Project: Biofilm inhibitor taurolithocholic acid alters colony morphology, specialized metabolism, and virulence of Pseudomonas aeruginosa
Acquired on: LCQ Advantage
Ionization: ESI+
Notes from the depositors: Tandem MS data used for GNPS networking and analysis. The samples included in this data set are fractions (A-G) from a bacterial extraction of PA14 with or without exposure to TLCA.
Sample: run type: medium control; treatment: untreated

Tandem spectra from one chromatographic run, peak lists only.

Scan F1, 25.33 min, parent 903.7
417.4 [67.96], 492.5 [25.72], 529.4 [31.89], 530.0 [26.64], 542.5 [65.13], 544.1 [81.40], 685.1 [42.81], 699.8 [100.00], 721.2 [33.11], 723.7 [77.48], 740.6 [48.39], 756.0 [28.40], 777.6 [26.22], 823.3 [53.97], 866.1 [34.67], 868.0 [81.65], 883.1 [27.50], 893.7 [90.13]

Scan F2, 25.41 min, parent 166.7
106.8 [5.14], 119.8 [18.03], 120.5 [12.23], 122.9 [4.39], 134.6 [18.10], 138.6 [6.10], 148.8 [100.00], 149.6 [8.87], 152.6 [17.59], 162.9 [12.73], 166.6 [14.42]

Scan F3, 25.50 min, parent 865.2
316.8 [7.92], 334.5 [17.18], 352.1 [13.20], 366.2 [5.09], 394.2 [5.21], 474.9 [68.31], 490.0 [5.23], 491.2 [15.77], 492.2 [32.32], 505.2 [9.94], 506.2 [100.00], 865.0 [81.20]

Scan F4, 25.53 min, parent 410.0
194.5 [4.74], 201.2 [4.13], 249.8 [4.40], 306.3 [5.72], 313.6 [37.79], 328.6 [10.60], 329.4 [7.40], 359.5 [4.17], 361.3 [11.55], 362.3 [12.83], 368.2 [9.70], 369.6 [100.00], 370.4 [6.67], 384.9 [7.83], 388.3 [8.09]

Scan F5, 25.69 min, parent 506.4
189.8 [66.06], 205.6 [91.70], 249.8 [73.82], 255.3 [100.00], 323.4 [90.39], 348.4 [20.43], 350.9 [17.01], 354.9 [90.39], 368.0 [17.43], 376.6 [33.23], 394.9 [71.41], 430.8 [68.94], 450.6 [34.60], 458.3 [39.00], 463.1 [38.13], 465.9 [30.35], 472.5 [17.65], 506.2 [63.66]

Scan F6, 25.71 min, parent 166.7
119.8 [20.39], 133.4 [6.10], 134.7 [25.15], 148.8 [100.00], 152.3 [9.16], 163.0 [11.98], 166.8 [19.10]

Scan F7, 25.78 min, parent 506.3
221.2 [51.86], 280.8 [15.66], 349.1 [41.41], 364.7 [18.31], 366.9 [100.00], 376.6 [23.00], 377.8 [50.49], 391.0 [13.11], 393.7 [14.53], 408.2 [12.88], 425.8 [76.76], 427.0 [27.47], 431.9 [30.00], 448.9 [28.08], 452.6 [13.89], 470.9 [34.38], 499.6 [74.90], 506.3 [49.12]

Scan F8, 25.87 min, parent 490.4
194.2 [6.41], 222.6 [5.00], 265.6 [17.24], 266.6 [72.71], 280.3 [5.23], 298.1 [18.60], 312.4 [6.58], 335.5 [5.94], 377.8 [5.76], 378.7 [100.00], 408.1 [17.46], 409.3 [9.66], 410.2 [34.59], 426.0 [15.84], 434.9 [10.88], 476.6 [12.72], 482.9 [10.35], 490.7 [12.32]

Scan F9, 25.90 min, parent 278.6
112.8 [6.05], 148.8 [36.72], 166.6 [100.00], 203.1 [6.64], 204.6 [25.05], 222.8 [6.44], 250.2 [5.08], 260.6 [13.95], 264.8 [4.78]

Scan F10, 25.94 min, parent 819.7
250.7 [10.18], 382.6 [6.65], 428.8 [42.12], 484.3 [23.15], 509.5 [23.29], 567.2 [30.08], 570.2 [10.00], 624.4 [8.18], 637.3 [36.81], 638.9 [9.77], 656.4 [5.43], 679.7 [6.82], 702.8 [8.00], 722.8 [27.22], 770.4 [10.22], 787.6 [8.16], 804.4 [21.56], 819.4 [100.00]

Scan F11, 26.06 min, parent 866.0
316.8 [6.41], 334.5 [13.82], 348.7 [6.69], 351.9 [6.53], 352.6 [5.10], 380.3 [6.20], 474.8 [100.00], 475.8 [22.08], 488.5 [4.94], 489.7 [7.82], 491.0 [13.38], 492.1 [39.11], 493.3 [7.92], 504.3 [8.41], 505.5 [23.32], 506.4 [88.28], 507.4 [22.33], 866.1 [36.83]

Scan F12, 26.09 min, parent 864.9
316.8 [6.46], 334.4 [23.55], 352.3 [11.32], 365.9 [10.44], 380.1 [8.28], 474.9 [100.00], 479.4 [5.26], 482.6 [5.53], 490.1 [8.67], 491.0 [18.21], 492.0 [28.49], 492.7 [5.29], 503.2 [7.52], 505.6 [59.08], 506.5 [69.82], 707.2 [7.70], 858.1 [5.74], 865.0 [59.08]

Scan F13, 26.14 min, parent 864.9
316.7 [10.30], 333.7 [5.37], 334.6 [6.52], 348.6 [7.21], 351.5 [6.03], 352.4 [10.85], 366.1 [20.48], 379.4 [5.11], 380.6 [5.58], 474.8 [57.86], 490.5 [8.52], 491.6 [13.54], 492.3 [23.19], 503.0 [10.23], 504.5 [5.50], 505.5 [16.43], 506.3 [100.00], 865.1 [45.34]

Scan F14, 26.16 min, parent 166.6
108.9 [5.59], 119.7 [42.82], 120.7 [12.70], 134.6 [20.36], 148.8 [100.00], 149.7 [10.58], 152.5 [8.81]

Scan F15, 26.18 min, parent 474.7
316.8 [8.25], 334.5 [71.53], 348.7 [36.69], 349.6 [5.33], 350.8 [9.36], 351.6 [21.68], 352.4 [77.59], 362.6 [47.73], 363.8 [5.18], 365.8 [26.27], 366.4 [63.62], 377.6 [6.02], 378.8 [16.66], 380.3 [100.00], 393.6 [14.79], 394.4 [65.19], 425.6 [6.41], 474.9 [21.98]

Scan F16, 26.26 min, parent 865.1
316.8 [6.40], 334.6 [16.89], 348.5 [6.68], 352.0 [10.46], 362.5 [7.32], 366.2 [7.53], 380.2 [9.78], 394.5 [5.58], 474.9 [100.00], 490.3 [5.91], 491.6 [26.90], 492.4 [17.94], 503.2 [5.24], 504.1 [4.86], 505.5 [27.56], 506.3 [70.07], 707.0 [5.06], 865.1 [72.31]

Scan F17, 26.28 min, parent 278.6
148.9 [24.78], 166.8 [100.00], 184.2 [5.78], 204.2 [22.69], 246.3 [8.10], 259.6 [5.57]

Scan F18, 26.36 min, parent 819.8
315.4 [22.68], 428.8 [9.74], 512.2 [52.44], 535.1 [40.16], 623.0 [100.00], 701.9 [10.44], 715.5 [44.92], 716.3 [13.20], 751.3 [46.24], 773.4 [21.67]

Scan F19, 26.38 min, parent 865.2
316.8 [5.39], 334.6 [14.10], 352.1 [10.76], 362.7 [6.04], 366.4 [5.11], 380.2 [6.02], 394.2 [4.94], 474.9 [98.19], 488.9 [4.82], 489.9 [5.43], 490.5 [6.95], 491.4 [13.94], 492.2 [27.42], 505.1 [11.73], 506.2 [96.44], 865.1 [100.00]

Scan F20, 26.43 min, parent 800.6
738.7 [89.03], 764.4 [98.13], 792.9 [100.00]

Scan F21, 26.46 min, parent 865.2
334.5 [13.98], 348.5 [10.06], 352.4 [10.17], 366.2 [6.40], 380.4 [7.91], 474.9 [100.00], 486.0 [4.38], 489.6 [7.39], 490.5 [5.36], 491.6 [25.83], 492.3 [23.40], 501.3 [4.76], 504.2 [7.31], 505.5 [20.13], 506.3 [85.79], 865.1 [89.79]

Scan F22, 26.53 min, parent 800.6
799.7 [100.00]

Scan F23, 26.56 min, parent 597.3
193.6 [14.90], 242.4 [12.55], 249.8 [14.67], 298.5 [18.59], 305.6 [33.98], 354.5 [29.61], 361.4 [38.23], 362.0 [17.86], 410.4 [13.59], 417.5 [50.59], 418.2 [20.80], 466.6 [20.19], 484.7 [23.05], 485.5 [12.12], 498.4 [28.42], 541.0 [100.00], 541.6 [24.55], 578.9 [55.86]

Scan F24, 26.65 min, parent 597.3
186.3 [15.59], 193.4 [12.90], 249.6 [22.16], 298.6 [22.07], 305.5 [73.05], 354.5 [41.77], 361.4 [77.15], 386.1 [14.70], 390.6 [8.09], 410.9 [15.75], 417.5 [100.00], 466.1 [8.50], 466.9 [14.70], 485.0 [46.39], 498.1 [22.17], 541.2 [93.16], 578.9 [37.52], 579.7 [16.47]

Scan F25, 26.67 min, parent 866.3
316.8 [3.57], 334.4 [9.22], 348.1 [5.36], 352.3 [4.29], 365.9 [3.44], 474.9 [64.66], 475.9 [19.20], 487.1 [4.78], 488.2 [5.38], 489.1 [3.60], 490.7 [7.48], 492.0 [25.34], 493.1 [10.45], 504.4 [4.96], 505.7 [27.97], 506.5 [54.75], 507.5 [20.99], 866.2 [100.00]

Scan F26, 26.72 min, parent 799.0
300.7 [9.69], 585.0 [9.66], 609.2 [11.22], 640.5 [3.56], 681.5 [6.99], 759.7 [8.44], 798.7 [100.00]

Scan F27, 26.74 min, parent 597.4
242.3 [16.87], 249.7 [30.05], 298.6 [21.56], 305.8 [48.93], 354.4 [50.63], 361.0 [14.58], 361.7 [92.48], 386.4 [14.21], 416.9 [21.70], 417.6 [52.25], 418.2 [22.28], 466.6 [36.28], 484.1 [18.51], 485.0 [50.59], 498.3 [26.76], 541.0 [100.00], 541.7 [28.69], 578.9 [64.75]

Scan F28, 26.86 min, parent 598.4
249.9 [11.37], 298.9 [12.54], 306.4 [6.19], 354.5 [7.03], 361.9 [28.32], 362.7 [4.18], 411.0 [6.37], 417.8 [29.86], 418.6 [15.58], 485.3 [25.29], 486.0 [5.97], 497.7 [4.14], 541.0 [7.51], 541.7 [100.00], 579.8 [9.09]

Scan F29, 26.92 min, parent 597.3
193.5 [15.98], 242.7 [14.61], 249.7 [10.34], 298.5 [13.88], 305.5 [34.94], 353.8 [16.47], 354.5 [17.58], 361.6 [74.71], 372.2 [10.44], 386.0 [15.21], 401.9 [14.59], 417.6 [68.26], 466.7 [22.78], 480.4 [11.07], 484.9 [53.08], 498.3 [33.45], 541.1 [100.00], 578.8 [36.38]

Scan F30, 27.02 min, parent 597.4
186.6 [8.92], 249.6 [16.27], 298.0 [8.38], 298.8 [11.15], 305.6 [23.97], 353.7 [12.57], 354.5 [37.18], 355.5 [7.60], 361.5 [46.97], 402.1 [7.98], 417.6 [66.94], 466.7 [15.34], 467.7 [9.89], 485.0 [26.46], 498.2 [35.94], 499.4 [8.17], 541.1 [100.00], 579.0 [25.90]

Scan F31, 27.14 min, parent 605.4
369.5 [7.76], 410.1 [8.16], 425.6 [25.12], 493.0 [41.31], 493.6 [10.67], 549.2 [100.00], 595.0 [24.52], 605.0 [9.44]

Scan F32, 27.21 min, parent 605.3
369.6 [11.73], 425.7 [19.03], 493.0 [51.07], 549.2 [100.00], 595.0 [25.12], 596.0 [4.39], 605.0 [11.88]

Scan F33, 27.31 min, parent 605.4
369.7 [5.70], 425.6 [19.18], 493.1 [40.92], 549.2 [100.00], 594.9 [19.57], 605.1 [13.05]

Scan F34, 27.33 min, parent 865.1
290.5 [6.86], 308.5 [11.35], 316.9 [14.61], 334.6 [18.19], 347.6 [6.30], 348.6 [7.26], 352.3 [11.24], 380.3 [6.50], 420.3 [6.30], 475.0 [95.46], 486.5 [7.04], 487.5 [19.43], 489.4 [6.50], 491.0 [24.24], 492.0 [57.08], 504.8 [25.95], 506.2 [100.00], 865.1 [65.87]

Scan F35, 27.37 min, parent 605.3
369.6 [11.16], 410.0 [5.56], 425.6 [24.82], 436.9 [4.69], 441.5 [4.23], 492.9 [67.63], 493.6 [8.45], 549.1 [100.00], 549.7 [12.51], 594.9 [22.71], 605.0 [14.33]

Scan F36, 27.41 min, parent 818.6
334.8 [19.56], 426.7 [13.93], 428.0 [23.35], 471.7 [9.17], 480.3 [50.67], 594.9 [30.34], 622.5 [17.83], 628.7 [13.70], 637.8 [36.19], 667.2 [17.31], 705.7 [72.58], 706.7 [23.29], 760.0 [16.00], 761.4 [13.91], 772.1 [12.21], 799.7 [13.73], 800.6 [16.98], 818.5 [100.00]

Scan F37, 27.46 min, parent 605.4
278.5 [4.06], 369.5 [6.40], 410.0 [5.99], 425.6 [21.01], 436.9 [4.41], 482.9 [4.42], 493.1 [64.60], 549.2 [100.00], 594.9 [30.64], 605.1 [9.80]

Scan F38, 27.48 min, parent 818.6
265.7 [19.47], 312.6 [14.36], 428.0 [25.25], 428.7 [11.66], 447.0 [15.83], 532.8 [7.64], 576.9 [21.82], 622.6 [65.44], 675.7 [17.25], 731.2 [11.24], 767.0 [34.95], 771.9 [13.73], 775.1 [6.97], 790.0 [20.09], 803.3 [100.00], 803.9 [4.81], 818.3 [77.78]

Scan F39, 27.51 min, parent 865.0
316.7 [8.66], 334.4 [15.71], 348.5 [19.30], 352.5 [19.76], 380.3 [6.77], 394.1 [6.84], 399.0 [11.49], 423.2 [6.23], 474.8 [82.28], 484.6 [5.63], 489.2 [10.22], 490.9 [12.44], 492.1 [50.88], 502.8 [5.78], 505.2 [15.81], 506.3 [100.00], 804.9 [8.64], 865.0 [79.69]

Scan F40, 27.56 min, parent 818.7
426.9 [38.65], 467.9 [31.24], 524.3 [36.40], 565.3 [20.89], 622.1 [43.04], 623.8 [38.48], 658.1 [19.31], 681.6 [84.93], 695.6 [62.33], 702.0 [9.85], 707.0 [27.40], 733.1 [56.86], 734.3 [18.87], 765.1 [81.24], 792.6 [33.59], 794.2 [9.20], 801.1 [68.57], 814.0 [100.00]

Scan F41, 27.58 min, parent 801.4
470.1 [43.14], 533.4 [77.73], 579.7 [47.00], 695.3 [26.27], 783.2 [31.20], 785.4 [100.00], 801.4 [32.62]

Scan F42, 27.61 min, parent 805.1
309.6 [4.30], 413.0 [64.01], 414.0 [100.00], 567.7 [10.75], 610.1 [5.43], 713.3 [4.36], 805.4 [5.93]

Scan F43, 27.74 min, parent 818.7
489.7 [16.22], 549.2 [28.45], 626.9 [25.13], 686.4 [59.17], 691.0 [100.00], 697.4 [56.27], 711.5 [71.64], 720.4 [49.60], 754.9 [16.10], 786.0 [42.96], 787.8 [63.57], 800.6 [59.76], 804.4 [35.62], 809.0 [84.45]

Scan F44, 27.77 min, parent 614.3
258.3 [74.61], 305.5 [40.50], 342.6 [49.85], 361.5 [24.01], 390.5 [38.62], 436.8 [100.00], 441.9 [66.60], 464.8 [29.64], 476.9 [31.05], 498.7 [67.38], 499.4 [30.54], 501.8 [22.02], 539.6 [78.86], 543.6 [37.43], 568.9 [51.27], 574.7 [60.45], 605.7 [46.17], 613.9 [42.92]

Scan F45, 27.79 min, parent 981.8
280.8 [32.28], 298.5 [48.73], 311.4 [23.66], 312.5 [25.17], 326.9 [30.64], 345.5 [44.19], 354.7 [25.32], 356.7 [34.25], 358.1 [88.18], 359.0 [29.05], 360.0 [23.86], 414.7 [29.52], 428.8 [99.76], 429.8 [100.00], 430.8 [42.36], 471.9 [36.55], 502.5 [91.80], 504.6 [75.39]

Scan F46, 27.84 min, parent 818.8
300.9 [43.28], 427.6 [100.00], 428.3 [17.94], 481.0 [20.01], 599.0 [51.64], 626.6 [45.08], 632.0 [56.56], 634.8 [29.06], 642.9 [19.84], 645.0 [17.68], 659.1 [86.23], 758.8 [10.47], 773.3 [28.34], 794.7 [12.06], 799.9 [99.75], 800.6 [14.01], 803.7 [38.42], 805.0 [29.94]

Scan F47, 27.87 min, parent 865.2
335.3 [9.41], 351.7 [17.26], 366.3 [8.29], 380.4 [21.45], 474.9 [67.87], 482.3 [9.12], 488.9 [9.70], 489.8 [23.77], 491.3 [11.87], 492.2 [15.64], 501.8 [6.30], 506.3 [88.09], 725.2 [6.68], 752.1 [15.62], 780.3 [11.30], 820.5 [5.70], 832.1 [6.69], 865.1 [100.00]

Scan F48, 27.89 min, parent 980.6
280.8 [29.37], 298.4 [30.25], 299.5 [25.29], 325.0 [19.09], 344.6 [48.32], 354.7 [55.32], 355.4 [23.03], 357.7 [19.03], 358.5 [49.93], 359.6 [41.31], 386.4 [52.83], 415.9 [29.47], 428.8 [82.32], 429.7 [73.88], 460.3 [19.52], 502.6 [100.00], 503.7 [80.81], 980.4 [69.87]

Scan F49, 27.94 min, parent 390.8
148.8 [100.00], 166.6 [47.63], 180.6 [4.97], 260.4 [14.62], 278.6 [74.51]

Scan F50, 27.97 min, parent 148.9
116.6 [49.19], 134.5 [13.42], 148.8 [100.00]

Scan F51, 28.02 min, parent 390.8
112.5 [4.53], 148.9 [100.00], 162.8 [5.18], 166.6 [57.08], 260.3 [22.18], 278.6 [91.06]

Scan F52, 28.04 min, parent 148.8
115.3 [7.48], 116.5 [51.76], 133.4 [3.78], 134.4 [16.76], 148.9 [100.00]

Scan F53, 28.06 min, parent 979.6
280.8 [17.14], 297.2 [5.54], 298.5 [27.64], 312.6 [16.14], 325.1 [12.42], 344.6 [14.40], 354.8 [27.54], 356.7 [11.64], 358.4 [52.49], 371.4 [5.98], 372.6 [16.15], 414.7 [19.80], 428.7 [100.00], 492.5 [5.10], 502.7 [67.38], 505.9 [8.23], 620.4 [5.35], 979.3 [20.48]

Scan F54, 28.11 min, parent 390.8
148.9 [100.00], 166.6 [48.00], 180.5 [5.54], 260.4 [15.33], 278.6 [86.13]

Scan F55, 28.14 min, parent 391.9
112.4 [5.03], 148.9 [98.73], 166.6 [51.81], 259.5 [7.81], 260.4 [38.72], 278.7 [100.00]

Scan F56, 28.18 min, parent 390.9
148.9 [100.00], 166.6 [53.61], 260.3 [22.39], 278.6 [74.27]

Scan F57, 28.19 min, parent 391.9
112.5 [4.36], 148.9 [87.89], 166.7 [38.92], 180.6 [4.38], 260.3 [43.70], 278.6 [100.00]

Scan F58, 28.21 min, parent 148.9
101.7 [3.09], 116.5 [33.37], 121.0 [2.04], 134.4 [24.82], 148.9 [100.00]

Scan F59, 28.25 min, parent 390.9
148.9 [100.00], 166.7 [45.17], 260.4 [16.80], 278.7 [63.28]

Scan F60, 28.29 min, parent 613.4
192.0 [18.12], 313.0 [33.40], 320.1 [26.86], 321.4 [26.76], 356.6 [9.62], 380.2 [14.97], 386.8 [8.25], 418.0 [54.79], 430.9 [25.07], 461.4 [39.04], 499.1 [41.75], 501.0 [25.39], 515.9 [7.82], 556.6 [84.77], 575.0 [25.73], 609.6 [40.23], 610.7 [35.94], 613.0 [100.00]

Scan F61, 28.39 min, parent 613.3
201.8 [21.55], 208.7 [29.91], 278.8 [13.54], 299.5 [31.71], 361.7 [19.87], 417.1 [62.16], 432.6 [10.65], 462.8 [15.30], 464.6 [100.00], 472.1 [14.28], 481.5 [33.37], 490.6 [22.63], 497.4 [12.59], 541.2 [10.34], 558.6 [26.07], 564.9 [34.20], 574.8 [27.32], 595.1 [15.09]

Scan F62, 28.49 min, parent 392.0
148.9 [95.90], 166.6 [41.14], 259.0 [4.10], 260.3 [29.76], 278.6 [100.00], 279.7 [4.97]

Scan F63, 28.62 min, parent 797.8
424.6 [100.00], 766.9 [96.61], 782.7 [27.95]

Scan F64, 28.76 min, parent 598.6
242.7 [5.69], 298.6 [5.27], 354.3 [11.19], 354.9 [15.45], 355.7 [8.57], 402.4 [5.31], 410.5 [14.99], 411.3 [9.33], 418.0 [4.05], 466.6 [6.11], 485.6 [19.92], 541.7 [100.00], 542.6 [6.87], 579.0 [5.17], 580.0 [12.74], 580.9 [4.67]

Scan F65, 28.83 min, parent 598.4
298.6 [13.67], 306.1 [4.88], 354.7 [22.60], 355.5 [6.78], 402.2 [6.09], 410.4 [5.43], 411.2 [16.28], 418.4 [6.59], 467.9 [4.66], 484.9 [8.25], 485.6 [19.32], 541.0 [8.03], 541.8 [100.00], 578.9 [6.67], 579.9 [6.86]

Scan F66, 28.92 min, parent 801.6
451.1 [66.62], 606.0 [15.62], 670.6 [100.00], 783.0 [36.02], 801.8 [11.38]

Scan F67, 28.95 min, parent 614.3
259.6 [49.49], 362.0 [55.52], 377.8 [36.08], 390.9 [46.02], 418.1 [77.15], 418.8 [44.90], 427.3 [33.84], 432.3 [34.72], 462.9 [88.28], 498.4 [74.32], 499.7 [64.94], 557.6 [60.25], 568.8 [83.94], 574.9 [100.00], 575.9 [95.41], 605.1 [35.67], 611.0 [59.77], 611.8 [36.72]

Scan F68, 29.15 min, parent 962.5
423.3 [18.14], 514.0 [17.00], 540.4 [23.22], 606.8 [31.45], 645.5 [18.22], 656.7 [33.45], 689.2 [32.67], 705.2 [23.98], 707.4 [26.06], 723.1 [21.60], 820.8 [18.14], 869.1 [19.13], 908.3 [74.39], 912.6 [16.03], 918.2 [21.46], 930.0 [36.99], 944.9 [31.17], 962.6 [100.00]

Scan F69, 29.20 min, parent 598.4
242.4 [10.49], 298.5 [15.86], 299.4 [21.94], 354.2 [28.66], 355.0 [14.79], 402.5 [10.49], 409.6 [8.79], 410.6 [13.65], 418.2 [9.41], 466.7 [9.09], 467.8 [11.80], 485.3 [35.13], 486.0 [23.58], 541.5 [100.00], 542.1 [31.69], 578.9 [11.71], 579.8 [23.34], 598.3 [8.58]

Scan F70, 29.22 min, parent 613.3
193.4 [21.69], 294.7 [22.12], 295.9 [23.48], 352.7 [27.90], 364.9 [21.55], 369.1 [100.00], 385.2 [42.87], 463.0 [57.27], 498.8 [27.04], 522.8 [16.92], 540.3 [44.27], 541.1 [37.25], 570.8 [51.98], 575.4 [22.58], 581.6 [21.38], 591.2 [17.44], 610.8 [34.99], 613.3 [33.38]

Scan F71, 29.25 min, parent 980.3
280.6 [6.65], 297.7 [7.81], 298.6 [24.45], 314.8 [4.41], 325.0 [17.63], 327.2 [5.64], 340.8 [10.83], 344.4 [17.21], 354.7 [29.88], 358.3 [48.78], 368.6 [4.58], 414.7 [8.63], 418.1 [4.39], 428.7 [100.00], 439.9 [7.09], 486.8 [6.09], 502.7 [91.99], 980.7 [19.76]

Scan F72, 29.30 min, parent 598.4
178.1 [4.65], 242.0 [4.60], 298.1 [6.71], 298.8 [12.84], 305.9 [4.52], 354.8 [38.16], 372.6 [4.82], 410.2 [16.04], 411.1 [29.30], 417.9 [6.40], 418.5 [6.20], 466.5 [5.24], 467.5 [9.92], 485.3 [24.28], 486.0 [8.20], 541.6 [100.00], 579.0 [15.37], 579.9 [9.61]

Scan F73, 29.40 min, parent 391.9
112.6 [4.72], 148.9 [94.14], 166.6 [51.66], 260.3 [38.01], 277.8 [5.29], 278.6 [100.00]

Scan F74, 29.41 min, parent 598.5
177.8 [4.54], 298.4 [10.35], 299.2 [5.25], 354.7 [27.89], 355.5 [6.08], 361.9 [4.68], 409.8 [9.71], 410.8 [18.81], 417.9 [5.88], 466.7 [4.32], 484.2 [4.79], 485.5 [20.36], 541.6 [100.00], 579.0 [8.28], 580.0 [7.03], 580.9 [7.93]
